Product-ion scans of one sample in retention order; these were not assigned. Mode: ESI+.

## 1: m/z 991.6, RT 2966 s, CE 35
peak_list = [(519.4, 9), (551.4, 9), (615.4, 6), (681.4, 88), (713.4, 100), (829.5, 19), (879.4, 3), (893.5, 8)]

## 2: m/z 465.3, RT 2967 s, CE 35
peak_list = [(391.3, 100), (447.4, 13)]

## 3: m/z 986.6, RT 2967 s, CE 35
peak_list = [(405.4, 3), (497.3, 5), (569.3, 13), (659.4, 47), (681.4, 5), (729.4, 9), (731.3, 100), (825.6, 11), (967.7, 3)]

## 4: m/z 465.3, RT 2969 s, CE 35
peak_list = [(391.4, 100), (447.4, 11)]

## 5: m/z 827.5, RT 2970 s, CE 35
peak_list = [(465.3, 5), (533.3, 79), (535.3, 100), (757.4, 7)]

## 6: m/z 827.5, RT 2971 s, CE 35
peak_list = [(465.3, 5), (533.3, 76), (535.3, 100), (757.4, 7)]

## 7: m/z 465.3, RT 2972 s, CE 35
peak_list = [(391.3, 100), (447.4, 11)]

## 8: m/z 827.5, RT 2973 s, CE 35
peak_list = [(465.3, 5), (533.3, 75), (535.3, 100), (757.4, 7)]

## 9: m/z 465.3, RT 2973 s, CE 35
peak_list = [(391.4, 100), (392.5, 3), (447.2, 12)]

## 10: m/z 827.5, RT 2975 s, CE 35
peak_list = [(465.2, 5), (533.3, 68), (535.3, 100), (757.4, 8)]

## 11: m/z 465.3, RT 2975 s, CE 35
peak_list = [(391.3, 100), (392.5, 3), (447.3, 10)]

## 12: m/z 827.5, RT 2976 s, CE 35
peak_list = [(465.3, 4), (533.3, 66), (535.3, 100), (757.4, 7)]

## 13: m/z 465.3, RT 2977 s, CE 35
peak_list = [(391.3, 100), (447.4, 9)]

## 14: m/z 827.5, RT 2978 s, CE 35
peak_list = [(465.3, 5), (533.3, 68), (535.3, 100), (757.4, 6)]

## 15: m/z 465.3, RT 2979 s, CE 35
peak_list = [(391.3, 100), (447.3, 18)]

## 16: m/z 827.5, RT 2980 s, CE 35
peak_list = [(465.4, 5), (533.3, 69), (535.3, 100), (757.4, 7)]

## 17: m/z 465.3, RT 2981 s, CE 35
peak_list = [(391.3, 100), (447.4, 14)]

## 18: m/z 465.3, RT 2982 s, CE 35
peak_list = [(391.4, 100), (447.4, 13)]

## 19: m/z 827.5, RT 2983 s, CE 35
peak_list = [(465.4, 5), (533.3, 63), (535.3, 100), (757.5, 7)]

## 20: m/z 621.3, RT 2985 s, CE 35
peak_list = [(561.3, 100), (589.3, 4), (593.3, 6)]

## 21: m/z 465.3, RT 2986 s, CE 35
peak_list = [(231.4, 3), (303.2, 5), (391.3, 100), (396.5, 3), (409.3, 10), (447.3, 25)]

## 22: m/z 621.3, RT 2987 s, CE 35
peak_list = [(561.3, 100), (589.2, 5), (593.3, 6)]

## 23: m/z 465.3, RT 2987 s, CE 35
peak_list = [(205.3, 5), (391.4, 100), (397.3, 3), (409.2, 7), (420.3, 3), (447.3, 50)]

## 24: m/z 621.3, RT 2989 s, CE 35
peak_list = [(561.3, 100), (589.3, 5), (593.3, 5)]

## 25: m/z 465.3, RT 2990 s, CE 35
peak_list = [(353.2, 3), (391.3, 100), (396.8, 3), (409.3, 8), (419.3, 4), (447.4, 53)]

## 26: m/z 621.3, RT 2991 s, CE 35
peak_list = [(561.3, 100), (589.2, 4), (593.3, 5)]

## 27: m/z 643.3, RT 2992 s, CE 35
peak_list = [(375.1, 7), (390.3, 8), (397.2, 4), (398.8, 7), (455.6, 4), (498.4, 4), (513.4, 5), (515.4, 6), (529.3, 6), (539.2, 10), (545.3, 4), (551.3, 24), (555.5, 8), (556.5, 13), (557.3, 17), (567.4, 12), (570.9, 4), (575.1, 6), (583.2, 100), (584.2, 10), (598.9, 7), (599.6, 14), (611.2, 77), (612.3, 10), (615.4, 18), (624.6, 14), (625.3, 35), (627.0, 6)]

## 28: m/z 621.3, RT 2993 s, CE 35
peak_list = [(561.3, 100), (589.3, 4), (593.3, 5)]

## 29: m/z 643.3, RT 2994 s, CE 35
peak_list = [(481.2, 5), (492.8, 3), (498.2, 5), (505.4, 4), (525.2, 4), (531.7, 3), (551.4, 9), (552.2, 3), (555.4, 3), (556.3, 5), (557.2, 14), (565.2, 6), (567.2, 4), (574.5, 3), (583.3, 100), (584.2, 7), (587.3, 3), (599.4, 11), (611.2, 70), (612.2, 10), (615.3, 23), (624.6, 7), (625.4, 27), (628.2, 4)]

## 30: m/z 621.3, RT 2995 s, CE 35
peak_list = [(561.3, 100), (589.2, 4), (593.3, 5)]

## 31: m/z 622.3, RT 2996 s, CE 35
peak_list = [(561.3, 100), (562.3, 58), (589.3, 5), (593.3, 5)]

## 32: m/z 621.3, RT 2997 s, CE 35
peak_list = [(561.3, 100), (589.3, 4), (593.3, 5)]

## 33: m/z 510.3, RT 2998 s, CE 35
peak_list = [(313.1, 35), (327.2, 5), (339.2, 3), (367.2, 12), (369.2, 87), (381.1, 63), (395.2, 12), (419.3, 3), (423.1, 5), (425.1, 19), (437.3, 100), (442.1, 4), (493.2, 23)]

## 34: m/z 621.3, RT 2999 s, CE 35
peak_list = [(561.3, 100), (589.2, 4), (593.3, 6)]

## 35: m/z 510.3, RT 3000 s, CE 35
peak_list = [(313.1, 35), (327.2, 5), (367.1, 11), (369.1, 85), (377.3, 3), (381.1, 61), (395.2, 12), (419.3, 3), (423.1, 5), (425.2, 18), (437.2, 100), (442.0, 5), (493.2, 24)]

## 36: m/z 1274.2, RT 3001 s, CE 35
peak_list = [(835.3, 100), (850.6, 26), (1058.2, 40), (1081.4, 34), (1179.9, 50), (1223.4, 62), (1242.5, 54), (1251.9, 65)]

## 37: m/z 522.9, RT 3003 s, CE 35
peak_list = [(210.1, 15), (211.0, 19), (221.0, 21), (222.3, 15), (224.2, 42), (234.5, 41), (260.3, 16), (333.2, 20), (349.2, 38), (350.3, 27), (351.2, 40), (392.1, 16), (396.3, 42), (402.7, 11), (410.3, 21), (428.3, 15), (436.8, 35), (439.9, 14), (449.1, 45), (450.3, 26), (462.4, 60), (465.8, 57), (479.4, 20), (489.7, 19), (494.4, 30), (495.2, 29), (506.4, 100), (514.4, 13)]

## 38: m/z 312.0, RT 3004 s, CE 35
peak_list = [(177.0, 6), (179.0, 3), (204.0, 20), (206.1, 10), (209.1, 3), (210.1, 5), (211.1, 7), (242.0, 3), (245.2, 4), (246.1, 61), (247.1, 16), (248.1, 32), (249.1, 4), (269.9, 56), (283.2, 12), (284.0, 100)]

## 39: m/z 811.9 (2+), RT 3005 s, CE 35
peak_list = [(308.2, 4), (666.3, 14), (667.1, 12), (680.3, 59), (681.0, 45), (722.8, 12), (723.6, 15), (728.2, 8), (729.0, 4), (736.8, 96), (737.5, 100), (788.3, 10), (789.0, 24), (793.7, 13), (794.6, 9), (802.2, 8), (994.4, 3), (995.5, 5), (996.5, 3), (1065.5, 5), (1066.5, 11), (1067.5, 6), (1164.7, 11), (1165.6, 21), (1166.6, 15), (1221.5, 4), (1222.6, 9), (1223.6, 7)]

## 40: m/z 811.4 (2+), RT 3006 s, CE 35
peak_list = [(308.2, 3), (665.9, 6), (666.6, 10), (680.2, 52), (681.0, 9), (722.4, 3), (723.0, 14), (727.8, 3), (728.5, 3), (736.7, 100), (737.5, 23), (788.3, 16), (789.0, 5), (793.2, 5), (794.0, 6), (801.8, 4), (1065.5, 6), (1066.5, 6), (1164.5, 12), (1165.6, 14), (1166.5, 5), (1221.6, 4), (1222.6, 6)]

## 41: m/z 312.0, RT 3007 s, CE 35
peak_list = [(176.9, 7), (204.0, 23), (206.1, 11), (209.1, 4), (210.1, 7), (211.1, 6), (242.0, 4), (245.1, 4), (246.1, 65), (247.1, 16), (248.1, 33), (249.0, 5), (269.9, 48), (283.3, 13), (284.0, 100)]

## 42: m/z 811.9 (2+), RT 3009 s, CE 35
peak_list = [(308.2, 3), (666.3, 14), (667.1, 12), (680.5, 85), (681.4, 9), (723.1, 21), (728.2, 6), (736.8, 100), (737.5, 82), (788.4, 15), (789.0, 24), (793.8, 11), (794.7, 8), (802.3, 8), (995.5, 5), (1065.4, 4), (1066.5, 8), (1067.5, 5), (1164.5, 10), (1165.5, 22), (1166.6, 13), (1221.6, 3), (1222.6, 9), (1223.6, 6)]

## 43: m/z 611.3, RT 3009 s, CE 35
peak_list = [(195.1, 15), (196.1, 9), (197.1, 3), (236.2, 7), (237.2, 4), (337.3, 4), (365.2, 6), (366.2, 13), (367.2, 8), (368.3, 7), (369.2, 11), (370.1, 4), (397.3, 40), (398.3, 87), (399.3, 48), (435.4, 4), (436.3, 7), (437.3, 15), (438.3, 7), (448.3, 44), (449.3, 100), (450.2, 57), (578.2, 24), (579.3, 25), (593.3, 5), (594.3, 3)]

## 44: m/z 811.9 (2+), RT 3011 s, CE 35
peak_list = [(666.6, 11), (679.9, 8), (680.5, 42), (681.4, 4), (723.0, 13), (728.5, 4), (737.0, 100), (737.9, 5), (788.4, 13), (789.1, 8), (793.7, 7), (802.3, 8), (1066.5, 5), (1164.5, 6), (1165.6, 15), (1166.6, 5), (1222.6, 6)]

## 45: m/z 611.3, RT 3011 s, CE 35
peak_list = [(174.1, 5), (195.1, 15), (196.1, 9), (197.1, 3), (236.1, 7), (237.2, 5), (337.3, 3), (365.2, 7), (366.2, 13), (367.2, 8), (368.3, 5), (369.2, 10), (370.3, 7), (397.3, 49), (398.3, 73), (399.3, 65), (435.3, 4), (436.3, 9), (437.2, 14), (438.3, 10), (448.2, 38), (449.2, 100), (450.2, 83), (578.4, 15), (579.3, 32), (593.3, 6), (594.3, 4)]

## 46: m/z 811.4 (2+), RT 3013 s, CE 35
peak_list = [(666.2, 13), (680.2, 51), (681.1, 8), (722.4, 5), (723.0, 10), (727.7, 4), (736.7, 100), (737.5, 16), (788.2, 17), (789.0, 4), (793.3, 7), (794.1, 5), (801.8, 5), (994.5, 3), (1065.5, 6), (1066.5, 5), (1164.5, 15), (1165.5, 12), (1166.5, 3), (1221.6, 6), (1222.6, 5)]

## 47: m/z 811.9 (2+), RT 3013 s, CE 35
peak_list = [(308.2, 3), (665.8, 3), (666.6, 18), (680.3, 54), (681.0, 28), (723.0, 17), (728.2, 8), (736.8, 100), (737.5, 64), (788.7, 26), (789.5, 4), (793.8, 12), (794.4, 5), (795.1, 3), (801.9, 3), (802.5, 7), (995.5, 4), (1065.5, 4), (1066.5, 10), (1067.5, 4), (1164.5, 9), (1165.5, 21), (1166.6, 11), (1222.6, 8), (1223.6, 5)]

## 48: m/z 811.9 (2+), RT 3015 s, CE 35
peak_list = [(308.2, 3), (666.3, 17), (667.1, 10), (671.9, 3), (680.3, 57), (681.0, 39), (723.1, 24), (728.6, 6), (736.8, 100), (737.4, 78), (738.0, 16), (788.4, 15), (789.1, 23), (793.8, 13), (794.5, 7), (802.3, 9), (995.5, 5), (1065.5, 5), (1066.5, 9), (1067.5, 5), (1164.7, 11), (1165.6, 18), (1166.5, 13), (1167.5, 4), (1221.6, 3), (1222.6, 9), (1223.6, 7)]

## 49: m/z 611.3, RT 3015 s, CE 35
peak_list = [(195.0, 15), (196.1, 11), (197.1, 3), (224.2, 3), (236.2, 7), (237.3, 7), (365.3, 6), (366.2, 12), (367.2, 8), (368.2, 7), (369.2, 11), (370.2, 7), (381.3, 3), (397.3, 42), (398.3, 90), (399.3, 61), (435.2, 4), (436.2, 7), (437.2, 14), (438.3, 9), (448.2, 36), (449.3, 100), (450.2, 84), (578.3, 17), (579.3, 29), (593.3, 5), (594.2, 5)]

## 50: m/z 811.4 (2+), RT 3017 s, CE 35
peak_list = [(666.2, 11), (667.0, 4), (680.2, 48), (681.0, 12), (722.7, 15), (728.0, 4), (736.7, 100), (737.5, 27), (788.3, 17), (789.1, 5), (793.2, 4), (794.0, 8), (802.1, 5), (994.4, 3), (1065.4, 5), (1066.6, 7), (1164.5, 10), (1165.6, 12), (1166.6, 5), (1221.5, 3), (1222.6, 8)]

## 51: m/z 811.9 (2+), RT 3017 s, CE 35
peak_list = [(666.3, 10), (667.1, 4), (680.3, 38), (681.1, 13), (722.9, 10), (723.6, 5), (728.6, 3), (737.0, 100), (738.0, 6), (788.6, 17), (793.8, 8), (802.5, 4), (1066.5, 6), (1164.6, 7), (1165.6, 14), (1166.6, 6), (1222.6, 5)]

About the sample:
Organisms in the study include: Glycyrrhiza glabra, Glycyrrhiza pallidiflora, Glycyrrhiza uralensis
Mass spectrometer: LTQ-FT (Thermo Fisher Scientific)
Sample: organism: Glycyrrhiza glabra; tissue: leaf; isolate: KDRI2022_SE34_GG0001
Study: Comparison of leaf metabolits among Glycyrrhiza species
Accession: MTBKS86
